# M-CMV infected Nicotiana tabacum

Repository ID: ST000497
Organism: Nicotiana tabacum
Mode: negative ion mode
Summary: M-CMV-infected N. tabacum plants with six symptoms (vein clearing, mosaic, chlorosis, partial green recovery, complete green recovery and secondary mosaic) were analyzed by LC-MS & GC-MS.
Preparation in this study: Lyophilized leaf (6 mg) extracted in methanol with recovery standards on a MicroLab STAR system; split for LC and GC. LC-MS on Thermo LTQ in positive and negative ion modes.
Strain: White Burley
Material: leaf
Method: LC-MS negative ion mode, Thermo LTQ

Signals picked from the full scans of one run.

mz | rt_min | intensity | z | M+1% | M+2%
457.2 | 3.26 | 2.1e3 | - | - | -
579.2 | 3.26 | 8.5e2 | - | - | -
731.2 | 3.27 | 5.0e3 | 1 | 41 | 16
597.1 | 3.27 | 1.6e3 | - | - | -
373.2 | 3.27 | 1.4e3 | - | - | -
585.0 | 3.27 | 1.4e3 | - | - | -
456.4 | 3.27 | 9.9e2 | - | - | -
871.5 | 3.27 | 9.0e2 | - | - | -
480.4 | 3.27 | 8.5e2 | - | - | -
503.1 | 3.28 | 2.0e3 | - | - | -
482.5 | 3.28 | 1.6e3 | - | - | -
423.2 | 3.28 | 1.3e3 | - | - | -
291.0 | 3.28 | 8.8e2 | - | - | -
238.9 | 3.28 | 8.3e2 | - | - | -
250.9 | 3.29 | 2.0e3 | - | - | -
702.5 | 3.29 | 9.7e2 | 1 | 55 | -
372.6 | 3.29 | 8.9e2 | - | - | -
563.5 | 3.30 | 1.6e3 | - | - | -
435.3 | 3.30 | 1.3e3 | - | - | -
907.0 | 3.30 | 1.3e3 | - | - | -
479.3 | 3.30 | 1.3e3 | - | - | -
562.5 | 3.30 | 9.8e2 | - | - | -
705.0 | 3.30 | 8.0e2 | - | - | -
412.2 | 3.30 | 7.7e2 | - | - | -
471.2 | 3.30 | 7.4e2 | - | - | -
625.3 | 3.31 | 2.5e3 | - | - | -
383.3 | 3.31 | 1.3e3 | 1 | 39 | -
258.8 | 3.31 | 9.1e2 | - | - | -
174.2 | 3.31 | 8.6e2 | - | - | -
353.1 | 3.31 | 4.7e3 | 1 | 14 | 10
500.4 | 3.31 | 8.2e2 | - | - | -
524.2 | 3.31 | 7.8e2 | - | - | -
504.2 | 3.31 | 7.8e2 | - | - | -
339.2 | 3.31 | 7.3e2 | - | - | -
446.4 | 3.31 | 7.2e2 | - | - | -
521.2 | 3.32 | 5.6e3 | 1 | 29 | -
805.4 | 3.32 | 4.9e3 | 1 | 53 | 16
381.3 | 3.32 | 2.6e3 | 1 | 28 | -
285.2 | 3.32 | 2.4e3 | 1 | 32 | 18
680.9 | 3.32 | 1.4e3 | 1 | 57 | -
565.0 | 3.32 | 1.2e3 | - | - | -
425.3 | 3.32 | 1.1e3 | - | - | -
505.3 | 3.32 | 7.2e2 | - | - | -
417.3 | 3.33 | 4.0e3 | - | - | -
559.4 | 3.33 | 2.5e3 | - | - | -
465.1 | 3.33 | 2.3e3 | - | - | -
493.2 | 3.33 | 7.7e2 | - | - | -
429.1 | 3.34 | 3.2e3 | 1 | 23 | -
192.2 | 3.34 | 1.5e3 | - | - | -
386.8 | 3.34 | 1.1e3 | - | - | -
316.7 | 3.34 | 9.9e2 | - | - | -
333.2 | 3.34 | 8.4e2 | - | - | -
540.4 | 3.34 | 8.1e2 | - | - | -
859.3 | 3.34 | 8.1e2 | - | - | -
647.0 | 3.35 | 3.7e3 | 1 | 31 | -
803.3 | 3.35 | 3.3e3 | 1 | 40 | -
401.1 | 3.35 | 1.5e3 | - | - | -
507.2 | 3.35 | 9.6e2 | - | - | -
402.2 | 3.35 | 7.2e2 | - | - | -
415.3 | 3.35 | 4.0e3 | 1 | 24 | -
236.8 | 3.35 | 1.9e3 | - | - | -
296.5 | 3.35 | 8.0e2 | - | - | -
375.3 | 3.35 | 7.6e2 | - | - | -
480.5 | 3.35 | 7.2e2 | - | - | -
441.4 | 3.36 | 1.5e3 | 1 | 38 | -
476.3 | 3.36 | 1.4e3 | - | - | -
477.3 | 3.36 | 1.1e3 | - | - | -
466.2 | 3.36 | 7.6e2 | - | - | -
577.6 | 3.37 | 2.2e3 | - | - | -
698.2 | 3.37 | 1.4e3 | - | - | -
322.2 | 3.37 | 1.0e3 | - | - | -
272.4 | 3.37 | 9.3e2 | - | - | -
146.0 | 3.38 | 4.7e3 | - | - | -
249.1 | 3.38 | 2.2e3 | - | - | -
111.0 | 3.38 | 2.0e3 | - | - | -
341.2 | 3.38 | 1.7e3 | - | - | -
577.4 | 3.38 | 1.6e3 | - | - | -
330.2 | 3.38 | 8.3e2 | - | - | -
280.4 | 3.38 | 8.0e2 | - | - | -
582.5 | 3.38 | 7.6e2 | - | - | -
520.4 | 3.38 | 7.4e2 | - | - | -
385.1 | 3.39 | 4.0e3 | 1 | 30 | -
208.1 | 3.39 | 3.0e3 | - | - | -
250.2 | 3.39 | 1.7e3 | - | - | -
507.4 | 3.39 | 8.8e2 | - | - | -
593.1 | 3.39 | 7.9e2 | - | - | -
292.9 | 3.39 | 7.7e2 | - | - | -
223.0 | 3.40 | 3.5e3 | 1 | 22 | -
439.3 | 3.40 | 1.6e3 | - | - | -
314.3 | 3.40 | 1.2e3 | - | - | -
265.2 | 3.40 | 1.1e3 | - | - | -
606.6 | 3.40 | 8.9e2 | - | - | -
264.3 | 3.40 | 1.1e3 | - | - | -
409.1 | 3.40 | 8.6e2 | - | - | -
826.3 | 3.40 | 8.1e2 | - | - | -
850.6 | 3.40 | 7.9e2 | 1 | 83 | -
566.3 | 3.40 | 7.5e2 | - | - | -
187.1 | 3.41 | 3.1e3 | - | - | -
686.4 | 3.41 | 1.9e3 | 1 | 34 | -
236.4 | 3.41 | 1.5e3 | - | - | -
631.0 | 3.41 | 9.5e2 | - | - | -
755.1 | 3.41 | 8.6e2 | - | - | -
825.3 | 3.41 | 8.3e2 | - | - | -
615.3 | 3.41 | 7.5e2 | - | - | -
685.4 | 3.42 | 2.1e3 | - | - | -
266.8 | 3.42 | 1.4e3 | - | - | -
315.2 | 3.42 | 1.4e3 | - | - | -
240.1 | 3.42 | 1.3e3 | - | - | -
282.5 | 3.43 | 2.3e3 | - | - | -
156.2 | 3.43 | 1.2e3 | - | - | -
474.4 | 3.43 | 8.9e2 | - | - | -
469.2 | 3.43 | 7.5e2 | - | - | -
883.4 | 3.44 | 1.6e3 | 1 | 40 | -
885.4 | 3.44 | 8.9e2 | 1 | 59 | -
648.2 | 3.44 | 8.8e2 | - | - | -
791.3 | 3.44 | 7.6e2 | - | - | -
488.4 | 3.44 | 1.9e3 | - | - | -
818.4 | 3.44 | 1.5e3 | - | - | -
684.4 | 3.44 | 1.3e3 | - | - | -
220.2 | 3.44 | 9.1e2 | - | - | -
202.1 | 3.44 | 8.1e2 | - | - | -
645.3 | 3.44 | 7.7e2 | - | - | -
619.2 | 3.45 | 1.1e3 | - | - | -
569.3 | 3.45 | 9.5e2 | - | - | -
921.2 | 3.45 | 9.4e2 | 1 | 50 | -
550.6 | 3.45 | 7.6e2 | - | - | -
979.3 | 3.45 | 7.6e2 | 1 | 86 | -
499.3 | 3.45 | 7.5e2 | - | - | -
243.1 | 3.46 | 5.0e3 | - | - | -
245.1 | 3.46 | 4.6e3 | 1 | 24 | -
263.2 | 3.46 | 1.2e3 | - | - | -
814.2 | 3.46 | 1.2e3 | - | - | -
532.6 | 3.46 | 1.2e3 | - | - | -
598.1 | 3.46 | 8.5e2 | - | - | -
852.6 | 3.46 | 8.5e2 | - | - | -
859.1 | 3.46 | 7.4e2 | - | - | -
551.4 | 3.46 | 7.3e2 | - | - | -
453.5 | 3.47 | 4.8e3 | - | - | -
539.1 | 3.47 | 2.1e3 | - | - | -
369.2 | 3.47 | 1.3e3 | - | - | -
561.8 | 3.47 | 1.0e3 | - | - | -
538.4 | 3.47 | 8.1e2 | - | - | -
835.4 | 3.47 | 8.1e2 | - | - | -
518.1 | 3.48 | 4.8e3 | - | - | -
477.1 | 3.48 | 4.3e3 | - | - | -
343.3 | 3.48 | 4.0e3 | 1 | 29 | -
491.0 | 3.48 | 2.4e3 | - | - | -
775.4 | 3.48 | 1.9e3 | 1 | 46 | -
385.0 | 3.48 | 1.8e3 | - | - | -
493.2 | 3.48 | 1.5e3 | - | - | -
913.1 | 3.48 | 1.4e3 | 1 | 40 | -
540.1 | 3.48 | 1.2e3 | - | - | -
560.7 | 3.48 | 1.2e3 | - | - | -
429.2 | 3.48 | 1.1e3 | - | - | -
854.4 | 3.48 | 1.1e3 | - | - | -
554.6 | 3.48 | 9.8e2 | - | - | -
404.2 | 3.48 | 9.5e2 | - | - | -
425.1 | 3.48 | 9.4e2 | - | - | -
389.5 | 3.48 | 9.4e2 | - | - | -
494.4 | 3.48 | 8.3e2 | - | - | -
668.6 | 3.48 | 8.0e2 | - | - | -
495.3 | 3.48 | 7.9e2 | - | - | -
642.5 | 3.48 | 7.8e2 | - | - | -
419.4 | 3.48 | 4.0e3 | 1 | 34 | -
954.3 | 3.48 | 2.9e3 | 1 | 50 | 16
463.3 | 3.48 | 2.7e3 | - | - | -
399.3 | 3.48 | 1.8e3 | - | - | -
317.5 | 3.48 | 1.6e3 | - | - | -
803.4 | 3.48 | 1.5e3 | - | - | -
486.4 | 3.48 | 1.5e3 | - | - | -
402.3 | 3.48 | 1.3e3 | - | - | -
867.3 | 3.48 | 1.1e3 | - | - | -
330.2 | 3.48 | 7.7e2 | - | - | -
96.3 | 3.49 | 2.4e3 | - | - | -
417.4 | 3.49 | 2.2e3 | - | - | -
315.2 | 3.49 | 1.7e3 | - | - | -
473.0 | 3.49 | 1.3e3 | - | - | -
433.3 | 3.49 | 1.2e3 | - | - | -
447.3 | 3.49 | 1.2e3 | - | - | -
401.1 | 3.49 | 1.1e3 | - | - | -
252.1 | 3.49 | 1.1e3 | - | - | -
607.6 | 3.49 | 1.0e3 | - | - | -
541.3 | 3.49 | 8.5e2 | - | - | -
474.1 | 3.49 | 8.5e2 | - | - | -
817.2 | 3.49 | 7.9e2 | - | - | -
353.2 | 3.50 | 4.6e3 | 1 | 22 | -
501.2 | 3.50 | 3.1e3 | - | - | -
355.1 | 3.50 | 1.9e3 | - | - | -
578.3 | 3.50 | 1.5e3 | - | - | -
514.4 | 3.50 | 1.1e3 | - | - | -
709.5 | 3.50 | 1.1e3 | - | - | -
525.5 | 3.50 | 1.1e3 | - | - | -
388.5 | 3.50 | 9.0e2 | - | - | -
586.5 | 3.50 | 8.9e2 | - | - | -
247.0 | 3.50 | 7.3e2 | - | - | -
517.3 | 3.51 | 2.3e3 | - | - | -
393.3 | 3.51 | 1.7e3 | - | - | -
500.2 | 3.51 | 7.9e2 | - | - | -
316.3 | 3.51 | 7.3e2 | - | - | -
549.3 | 3.52 | 3.4e3 | 1 | 37 | -
